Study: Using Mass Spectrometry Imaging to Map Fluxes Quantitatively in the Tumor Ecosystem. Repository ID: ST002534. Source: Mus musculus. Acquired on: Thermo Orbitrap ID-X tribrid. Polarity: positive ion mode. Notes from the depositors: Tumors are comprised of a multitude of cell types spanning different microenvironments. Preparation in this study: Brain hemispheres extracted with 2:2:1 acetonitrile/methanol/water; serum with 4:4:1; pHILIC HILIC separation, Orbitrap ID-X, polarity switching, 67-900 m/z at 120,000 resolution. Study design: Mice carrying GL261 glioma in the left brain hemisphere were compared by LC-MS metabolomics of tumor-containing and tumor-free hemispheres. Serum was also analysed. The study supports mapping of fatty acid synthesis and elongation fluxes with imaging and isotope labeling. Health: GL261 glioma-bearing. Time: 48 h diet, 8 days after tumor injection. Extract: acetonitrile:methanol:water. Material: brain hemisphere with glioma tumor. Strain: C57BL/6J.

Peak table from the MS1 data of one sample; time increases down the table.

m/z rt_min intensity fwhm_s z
225.118 3.34 9.2e3 6 -
90.091 3.34 8.4e3 15 -
190.118 3.34 7.3e3 11 -
122.045 3.34 4.1e3 17 -
137.031 3.34 3.7e3 15 -
137.060 3.34 3.4e3 15 -
202.144 3.34 3.3e3 11 -
274.083 3.34 3.2e3 13 -
196.109 3.38 8.2e3 13 -
191.102 3.38 6.6e3 19 -
74.096 3.38 6.3e3 21 -
83.060 3.38 6.3e3 11 -
246.171 3.38 3.2e3 11 -
130.159 3.41 1.8e4 29 1
226.082 3.41 1.1e4 17 -
93.045 3.41 1.0e4 11 -
132.056 3.41 9.3e3 9 -
221.113 3.41 9.2e3 8 -
139.061 3.41 6.7e3 11 -
828.691 3.41 3.9e3 11 -
84.044 3.41 3.9e3 28 -
190.107 3.44 2.1e4 36 -
138.091 3.44 2.0e4 30 -
192.097 3.44 1.7e4 9 -
216.086 3.44 1.6e4 13 -
106.053 3.44 1.4e4 13 -
116.143 3.44 1.4e4 19 -
215.082 3.44 1.2e4 13 -
191.094 3.44 1.2e4 13 -
88.112 3.44 1.1e4 23 -
176.073 3.44 9.9e3 6 -
177.077 3.44 9.7e3 19 -
121.966 3.44 9.5e3 17 -
214.079 3.44 9.1e3 13 -
118.086 3.44 8.4e3 11 -
213.075 3.44 7.9e3 10 -
107.060 3.44 7.4e3 13 -
158.154 3.44 6.9e3 9 -
132.102 3.44 6.2e3 15 -
131.053 3.44 5.2e3 19 -
120.065 3.44 5.1e3 8 -
80.024 3.44 4.9e3 13 -
276.144 3.44 4.8e3 41 -
87.054 3.44 4.5e3 17 -
86.051 3.44 3.9e3 19 -
800.660 3.44 3.6e3 31 -
141.066 3.44 3.1e3 17 -
81.053 3.44 2.9e3 25 -
94.052 3.44 2.8e3 25 -
120.079 3.47 6.7e4 8 -
194.104 3.47 3.4e4 15 -
193.100 3.47 2.5e4 17 -
196.110 3.47 2.0e4 15 -
114.091 3.47 1.4e4 29 -
217.089 3.47 1.3e4 13 -
133.060 3.47 1.3e4 15 -
218.092 3.47 1.2e4 13 -
88.058 3.47 8.8e3 10 -
551.632 3.47 5.9e3 57 -
728.559 3.47 5.6e3 43 -
207.133 3.47 4.9e3 10 -
190.090 3.47 4.2e3 13 -
144.102 3.47 4.1e3 15 -
522.597 3.47 4.0e3 21 -
656.434 3.47 3.7e3 15 -
86.096 3.47 2.9e3 17 -
195.107 3.50 2.0e4 15 -
135.067 3.50 1.8e4 15 -
134.063 3.50 1.4e4 19 -
80.045 3.50 8.1e3 21 -
176.074 3.50 7.8e3 8 -
178.081 3.50 6.9e3 11 -
269.124 3.50 6.6e3 17 -
179.084 3.50 6.1e3 11 -
87.054 3.50 5.9e3 10 -
132.057 3.50 5.9e3 10 -
174.067 3.50 4.3e3 10 -
113.000 3.50 4.1e3 10 -
197.058 3.50 3.8e3 11 -
129.066 3.50 3.5e3 27 -
769.615 3.50 3.2e3 19 -
76.075 3.53 3.5e4 10 -
302.125 3.53 1.9e4 13 1
166.072 3.53 9.9e3 13 -
149.059 3.53 9.3e3 10 -
298.114 3.53 5.1e3 15 -
107.049 3.53 4.9e3 8 -
303.146 3.53 4.9e3 15 -
189.087 3.53 4.8e3 17 -
284.295 3.53 3.7e3 21 -
308.163 3.53 3.6e3 13 -
105.070 3.53 3.4e3 11 -
366.319 3.53 3.3e3 15 -
193.133 3.53 2.9e3 11 -
113.000 3.57 6.5e3 15 -
130.086 3.57 5.1e3 11 -
93.070 3.57 4.9e3 8 -
200.128 3.57 4.3e3 17 -
212.092 3.60 7.8e4 23 -
118.064 3.60 5.5e4 13 -
79.041 3.60 5.4e4 25 -
81.044 3.60 4.2e4 19 -
206.126 3.60 2.6e4 10 -
304.294 3.60 1.4e4 15 -
91.053 3.60 1.2e4 10 -
166.081 3.60 7.8e3 13 -
244.064 3.60 7.7e3 13 -
428.205 3.60 6.2e3 21 -
144.102 3.60 5.8e3 10 -
74.096 3.60 5.1e3 25 -
102.045 3.60 4.1e3 19 -
592.457 3.60 2.8e3 15 -
102.046 3.63 2.2e4 15 -
111.055 3.63 1.2e4 11 -
365.316 3.63 1.0e4 38 -
93.045 3.63 9.5e3 19 -
119.073 3.63 9.1e3 8 -
193.143 3.63 5.5e3 25 -
115.087 3.63 4.6e3 8 -
142.064 3.63 4.0e3 12 -
113.071 3.63 3.9e3 23 -
152.107 3.63 3.4e3 23 -
109.076 3.63 3.3e3 21 -
110.060 3.63 3.1e3 27 -
213.074 3.63 3.0e3 17 -
91.054 3.66 5.1e4 13 -
76.075 3.66 2.5e4 10 -
149.060 3.66 2.4e4 11 -
131.049 3.66 2.4e4 15 -
119.069 3.66 1.5e4 11 -
93.070 3.66 1.1e4 10 -
158.154 3.66 9.6e3 19 -
276.180 3.66 9.5e3 19 -
95.060 3.66 8.4e3 13 -
107.049 3.66 7.7e3 11 -
284.331 3.66 7.2e3 29 -
131.118 3.66 6.9e3 8 -
99.055 3.66 5.8e3 47 -
280.194 3.66 5.3e3 19 -
151.096 3.66 4.9e3 11 -
222.149 3.66 4.8e3 27 -
94.065 3.66 4.7e3 10 -
166.079 3.66 4.4e3 10 -
170.117 3.66 4.4e3 25 -
131.048 3.66 4.3e3 27 -
771.621 3.66 3.8e3 29 -
652.570 3.66 3.5e3 27 -
548.297 3.66 3.5e3 13 -
128.070 3.66 3.4e3 21 -
552.871 3.66 3.1e3 19 -
195.087 3.66 3.0e3 15 -
758.571 3.66 2.9e3 15 -
157.061 3.69 8.0e4 10 -
118.086 3.69 3.3e4 11 -
305.303 3.69 3.0e4 42 -
167.087 3.69 2.1e4 8 -
121.078 3.69 7.8e3 13 -
188.070 3.69 5.3e3 23 -
404.218 3.69 5.2e3 17 -
116.143 3.72 1.2e4 8 -
82.048 3.72 6.2e3 19 -
152.070 3.72 4.2e3 63 -
192.138 3.72 3.3e3 21 -
118.086 3.76 7.8e4 6 -
83.060 3.76 1.2e4 21 -
115.061 3.76 1.2e4 10 -
132.056 3.76 1.1e4 17 -
80.045 3.76 7.6e3 21 -
140.056 3.76 7.1e3 10 -
278.187 3.76 4.6e3 13 -
90.055 3.76 4.3e3 19 -
126.055 3.76 3.5e3 32 -
231.170 3.76 3.2e3 12 -
112.049 3.79 2.6e4 12 -
762.594 3.79 1.1e4 17 -
116.064 3.79 8.3e3 8 -
123.100 3.79 7.4e3 13 -
228.098 3.79 6.6e3 10 -
199.180 3.79 5.5e3 10 -
310.176 3.79 5.1e3 36 -
75.010 3.79 4.9e3 17 -
451.927 3.79 4.5e3 19 -
728.558 3.79 3.8e3 8 -
180.102 3.79 3.3e3 19 -
470.937 3.79 2.8e3 10 -
142.086 3.79 2.8e3 23 -
127.073 3.82 5.2e4 47 -
146.980 3.82 5.2e4 42 -
111.055 3.82 3.1e4 23 -
85.028 3.82 2.5e4 10 -
121.966 3.82 1.7e4 29 -
116.071 3.82 1.0e4 34 -
123.964 3.82 9.2e3 15 -
89.060 3.82 7.8e3 8 -
126.066 3.82 7.7e3 10 -
103.955 3.82 5.8e3 19 -
121.039 3.82 5.6e3 10 -
206.154 3.82 5.5e3 12 -
192.050 3.82 5.1e3 8 -
807.572 3.82 5.0e3 29 -
